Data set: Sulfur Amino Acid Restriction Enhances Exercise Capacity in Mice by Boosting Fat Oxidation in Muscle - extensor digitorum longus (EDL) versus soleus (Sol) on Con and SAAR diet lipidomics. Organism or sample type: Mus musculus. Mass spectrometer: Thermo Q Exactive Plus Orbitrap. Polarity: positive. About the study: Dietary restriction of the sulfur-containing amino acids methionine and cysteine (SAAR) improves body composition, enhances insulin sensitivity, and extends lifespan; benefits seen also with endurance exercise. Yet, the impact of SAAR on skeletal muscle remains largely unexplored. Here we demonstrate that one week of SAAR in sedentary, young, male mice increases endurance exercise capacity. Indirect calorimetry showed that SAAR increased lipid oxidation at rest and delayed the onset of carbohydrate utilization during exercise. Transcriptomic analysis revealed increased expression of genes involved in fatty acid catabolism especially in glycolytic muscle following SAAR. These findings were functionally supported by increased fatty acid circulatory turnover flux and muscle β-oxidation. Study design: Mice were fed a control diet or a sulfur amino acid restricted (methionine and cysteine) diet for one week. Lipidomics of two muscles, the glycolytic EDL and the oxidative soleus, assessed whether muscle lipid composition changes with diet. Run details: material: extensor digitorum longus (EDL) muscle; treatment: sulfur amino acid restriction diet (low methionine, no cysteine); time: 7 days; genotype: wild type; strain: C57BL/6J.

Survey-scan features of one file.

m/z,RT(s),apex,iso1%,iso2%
681.420,1098,8.4e4,-,-
548.379,1098,7.9e4,-,-
425.174,1099,1.0e5,-,-
259.282,1099,9.9e4,-,-
490.301,1099,9.0e4,-,-
406.279,1099,9.0e4,-,-
658.510,1099,8.6e4,-,-
723.510,1099,7.5e4,-,-
478.336,1099,7.2e4,-,-
812.488,1100,3.1e5,25,-
788.749,1100,3.0e5,-,-
866.556,1100,1.3e5,-,-
839.529,1100,7.7e4,-,-
758.741,1100,7.4e4,-,-
335.165,1102,8.5e4,-,-
639.582,1102,8.4e4,-,-
710.714,1102,7.8e4,-,-
694.719,1102,6.6e4,-,-
518.369,1103,8.8e4,-,-
877.805,1103,8.2e4,-,-
284.294,1103,7.6e4,-,-
768.783,1103,7.3e4,-,-
562.359,1103,7.0e4,-,-
762.660,1105,1.2e5,-,-
529.439,1105,8.4e4,-,-
438.227,1105,7.7e4,-,-
752.075,1105,7.7e4,-,-
252.167,1105,7.0e4,-,-
876.975,1106,9.0e4,-,-
441.271,1106,7.4e4,-,-
396.229,1106,7.1e4,-,-
479.482,1107,1.0e5,-,-
437.446,1109,1.0e5,-,-
444.332,1109,9.5e4,-,-
458.311,1109,9.3e4,-,-
849.671,1109,8.6e4,-,-
750.076,1109,7.4e4,-,-
702.213,1109,7.2e4,-,-
931.917,1110,1.4e5,-,-
828.650,1110,9.3e4,-,-
503.151,1110,7.8e4,-,-
626.591,1110,7.8e4,-,-
678.254,1110,7.3e4,-,-
664.644,1110,6.9e4,-,-
736.767,1110,6.3e4,-,-
808.738,1112,9.1e4,-,-
750.660,1112,8.9e4,-,-
792.735,1112,7.7e4,-,-
536.343,1112,7.7e4,-,-
693.687,1112,7.3e4,-,-
712.644,1113,2.7e5,-,-
522.524,1113,1.8e5,-,-
731.800,1113,1.8e5,-,-
823.506,1113,1.6e5,-,-
944.937,1113,1.5e5,66,-
388.254,1113,8.9e4,-,-
701.026,1113,7.1e4,-,-
951.884,1114,2.3e5,76,-
505.498,1114,1.2e5,-,-
722.505,1114,7.9e4,-,-
349.180,1114,7.7e4,-,-
875.971,1116,2.9e5,-,-
794.723,1116,9.3e4,-,-
436.290,1116,7.0e4,-,-
453.224,1117,1.1e5,-,-
830.904,1117,8.7e4,-,-
751.412,1117,8.6e4,-,-
516.353,1117,8.3e4,-,-
792.708,1117,7.8e4,-,-
805.894,1117,7.1e4,-,-
698.666,1119,1.4e5,-,-
560.395,1119,1.1e5,-,-
799.768,1119,1.1e5,-,-
660.353,1119,1.0e5,-,-
772.614,1119,8.3e4,-,-
430.258,1119,8.3e4,-,-
614.275,1119,8.2e4,-,-
702.401,1119,8.1e4,-,-
360.208,1119,7.7e4,-,-
590.390,1119,7.3e4,-,-
641.598,1119,7.1e4,-,-
612.593,1120,1.6e5,-,-
726.660,1120,1.4e5,-,-
493.498,1120,1.1e5,-,-
732.803,1120,9.5e4,-,-
727.392,1120,9.2e4,-,-
363.156,1120,8.5e4,-,-
548.540,1121,1.8e5,-,-
847.562,1121,1.6e5,-,-
382.170,1121,1.3e5,-,-
767.583,1121,8.3e4,-,-
965.913,1121,7.6e4,-,-
438.227,1123,8.1e4,-,-
939.849,1124,1.0e5,-,-
719.621,1124,9.9e4,-,-
534.452,1124,8.8e4,-,-
847.757,1124,7.3e4,-,-
906.921,1127,1.8e5,65,-
458.311,1127,8.1e4,-,-
735.436,1127,7.8e4,-,-
893.585,1128,1.6e5,-,-
976.963,1128,1.3e5,69,-
799.694,1128,9.4e4,-,-
746.820,1130,1.3e5,-,-
840.707,1130,8.5e4,-,-
840.521,1131,1.9e5,-,-
536.540,1131,1.1e5,-,-
590.391,1131,9.1e4,-,-
506.347,1131,8.5e4,-,-
752.074,1131,8.5e4,-,-
945.046,1133,1.0e5,-,-
792.736,1133,9.2e4,-,-
550.629,1133,8.4e4,-,-
474.342,1133,8.0e4,-,-
352.321,1134,1.1e5,-,-
406.279,1134,9.1e4,-,-
640.535,1134,8.7e4,-,-
444.332,1134,8.1e4,-,-
701.027,1134,8.1e4,-,-
626.592,1134,7.7e4,-,-
592.369,1134,7.3e4,-,-
745.816,1135,1.8e5,-,-
437.446,1135,8.3e4,-,-
899.789,1137,1.1e5,-,-
860.770,1137,9.6e4,-,-
450.306,1137,9.0e4,-,-
808.738,1137,8.3e4,-,-
548.379,1137,8.1e4,-,-
664.644,1137,8.1e4,-,-
860.666,1137,6.8e4,-,-
312.362,1137,6.5e4,-,-
971.811,1138,1.5e5,-,-
421.222,1138,1.1e5,-,-
823.757,1138,1.1e5,-,-
524.540,1138,1.1e5,-,-
538.359,1138,7.9e4,-,-
304.299,1138,7.3e4,-,-
507.513,1140,1.2e5,-,-
760.525,1140,1.0e5,-,-
794.723,1140,1.0e5,-,-
508.348,1140,9.1e4,-,-
404.264,1140,8.5e4,-,-
678.254,1140,8.0e4,-,-
484.384,1140,8.0e4,-,-
851.537,1141,9.5e4,-,-
719.621,1141,8.8e4,-,-
920.792,1142,1.2e5,-,-
614.274,1142,8.5e4,-,-
804.705,1144,2.5e5,52,-
970.807,1144,2.0e5,-,-
924.801,1144,1.1e5,-,-
378.218,1144,8.5e4,-,-
658.624,1144,8.0e4,-,-
311.313,1144,8.0e4,-,-
830.722,1145,2.3e5,72,-
837.772,1145,1.0e5,-,-
446.215,1145,1.0e5,-,-
490.301,1145,9.5e4,-,-
476.285,1145,7.7e4,-,-
866.723,1147,1.6e5,58,-
684.563,1147,9.3e4,-,-
728.587,1147,9.0e4,-,-
973.077,1147,9.0e4,-,-
932.937,1148,2.1e5,74,-
648.523,1148,1.3e5,-,-
950.817,1148,1.1e5,-,-
546.364,1148,1.1e5,-,-
526.280,1148,8.7e4,-,-
946.807,1149,2.9e5,64,-
576.571,1149,2.2e5,-,-
538.555,1149,1.2e5,-,-
753.567,1149,9.9e4,-,-
272.185,1149,9.0e4,-,-
847.758,1151,2.1e5,-,-
856.739,1151,1.7e5,-,-
739.575,1151,1.1e5,-,-
808.740,1151,1.1e5,-,-
918.018,1151,8.3e4,-,-
823.678,1152,2.5e5,-,-
889.805,1152,2.0e5,-,-
460.327,1152,9.8e4,-,-
597.450,1152,8.6e4,-,-
792.606,1152,8.4e4,-,-
422.253,1152,7.7e4,-,-
893.584,1154,2.7e5,49,-
977.778,1154,1.6e5,72,-
870.508,1154,1.5e5,-,-
344.228,1154,1.0e5,-,-
441.271,1154,9.9e4,-,-
708.608,1154,9.8e4,-,-
688.984,1154,9.7e4,-,-
678.363,1154,8.8e4,-,-
388.254,1154,8.8e4,-,-
438.227,1154,8.4e4,-,-
947.632,1155,2.8e5,60,-
863.789,1155,1.3e5,-,-
754.765,1155,1.2e5,-,-
547.545,1155,1.0e5,-,-
518.369,1155,8.1e4,-,-
590.390,1156,1.0e5,-,-
